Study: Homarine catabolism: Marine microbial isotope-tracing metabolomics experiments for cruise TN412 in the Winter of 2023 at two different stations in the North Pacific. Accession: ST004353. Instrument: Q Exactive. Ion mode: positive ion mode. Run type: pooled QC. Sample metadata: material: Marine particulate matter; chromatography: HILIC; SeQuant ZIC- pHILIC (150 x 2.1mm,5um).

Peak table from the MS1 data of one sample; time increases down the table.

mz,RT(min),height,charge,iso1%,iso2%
77.039,15.51,4.7e4,-,-,-
224.979,15.52,1.2e5,-,-,-
260.988,15.52,5.0e4,-,-,-
203.150,15.54,8.9e4,-,-,-
384.934,15.54,7.9e4,-,-,-
258.955,15.54,7.1e4,-,-,-
195.025,15.55,1.9e5,1,13,22
166.071,15.57,3.8e4,-,-,-
242.977,15.58,1.0e5,-,-,-
268.993,15.58,4.0e4,-,-,-
253.016,15.60,3.3e4,-,-,-
95.050,15.63,1.2e5,-,-,-
142.002,15.66,5.9e4,-,-,-
60.058,15.66,4.4e4,-,-,-
304.978,15.66,4.2e4,-,-,-
299.981,15.66,4.0e4,-,-,-
368.098,15.66,3.5e4,-,-,-
244.975,15.66,3.5e4,-,-,-
348.967,15.70,8.3e4,1,31,-
284.004,15.70,7.9e4,-,-,-
73.066,15.70,3.6e4,-,-,-
201.963,15.70,3.4e4,-,-,-
101.028,15.71,4.0e4,-,-,-
77.039,15.73,4.0e4,-,-,-
282.970,15.76,5.1e4,-,-,-
73.077,15.79,1.4e5,-,-,-
101.071,15.79,1.1e5,-,-,-
69.045,15.79,3.9e4,-,-,-
165.067,15.81,3.6e5,-,-,-
91.030,15.82,3.2e4,-,-,-
241.943,15.89,5.1e4,-,-,-
95.050,15.92,1.2e5,-,-,-
140.021,15.93,6.6e4,-,-,-
85.077,15.95,1.3e5,-,-,-
103.087,15.95,8.4e4,-,-,-
75.056,15.98,2.8e5,-,-,-
86.097,15.98,6.8e4,-,-,-
79.019,16.06,3.3e4,-,-,-
124.051,16.07,3.4e4,-,-,-
95.050,16.10,1.1e5,-,-,-
74.061,16.14,2.3e5,-,-,-
96.056,16.15,3.4e4,-,-,-
95.050,16.17,1.3e5,1,13,-
112.062,16.17,5.5e4,-,-,-
77.039,16.18,4.6e4,-,-,-
95.044,16.21,1.7e5,-,-,-
199.006,16.21,5.4e4,-,-,-
313.144,16.21,3.7e4,-,-,-
116.002,16.23,1.3e5,-,-,-
94.546,16.28,1.4e5,-,-,-
308.091,16.28,4.1e4,-,-,-
84.012,16.31,3.1e5,-,-,-
103.087,16.31,1.1e5,-,-,-
83.038,16.31,6.5e4,-,-,-
216.095,16.31,5.0e4,-,-,-
114.559,16.32,4.6e4,-,-,-
165.051,16.37,3.2e4,-,-,-
112.051,16.39,3.9e4,-,-,-
88.076,16.40,2.2e5,-,-,-
132.966,16.42,7.7e4,-,-,-
61.040,16.45,3.6e5,-,-,-
102.022,16.48,2.3e5,-,-,-
83.039,16.50,4.0e4,-,-,-
122.007,16.53,2.1e5,-,-,-
141.005,16.53,6.4e4,-,-,-
189.160,16.57,2.0e5,1,10,-
96.958,16.60,4.7e4,-,-,-
140.004,16.62,2.7e5,-,-,-
60.058,16.68,5.1e4,-,-,-
74.061,16.70,2.3e5,-,-,-
116.071,16.70,6.6e4,-,-,-
221.024,16.73,3.5e4,-,-,-
85.077,16.74,2.0e5,-,-,-
98.072,16.76,3.6e5,-,-,-
94.546,16.76,1.4e5,-,-,-
133.097,16.76,6.0e4,-,-,-
102.022,16.77,2.2e5,-,-,-
95.050,16.77,1.5e5,-,-,-
184.029,16.77,3.7e4,-,-,-
84.012,16.79,3.0e5,-,-,-
85.077,16.84,2.4e5,-,-,-
103.087,16.84,1.2e5,-,-,-
101.071,16.84,9.3e4,-,-,-
112.087,16.84,6.4e4,3,23,-
437.997,16.88,3.4e4,-,-,-
84.012,16.91,2.9e5,-,-,-
166.071,16.91,3.8e4,-,-,-
104.071,16.94,3.1e5,-,-,-
71.030,16.96,3.2e4,-,-,-
83.537,16.97,6.6e4,-,-,-
112.051,17.04,4.8e4,-,-,-
92.037,17.05,3.2e5,1,9,-
74.061,17.05,2.5e5,-,-,-
74.061,17.11,2.3e5,-,-,-
140.082,17.13,6.4e4,-,-,-
101.028,17.13,3.4e4,-,-,-
98.072,17.14,3.0e5,-,-,-
103.087,17.14,6.3e4,-,-,-
60.058,17.14,4.8e4,-,-,-
138.066,17.14,3.6e4,-,-,-
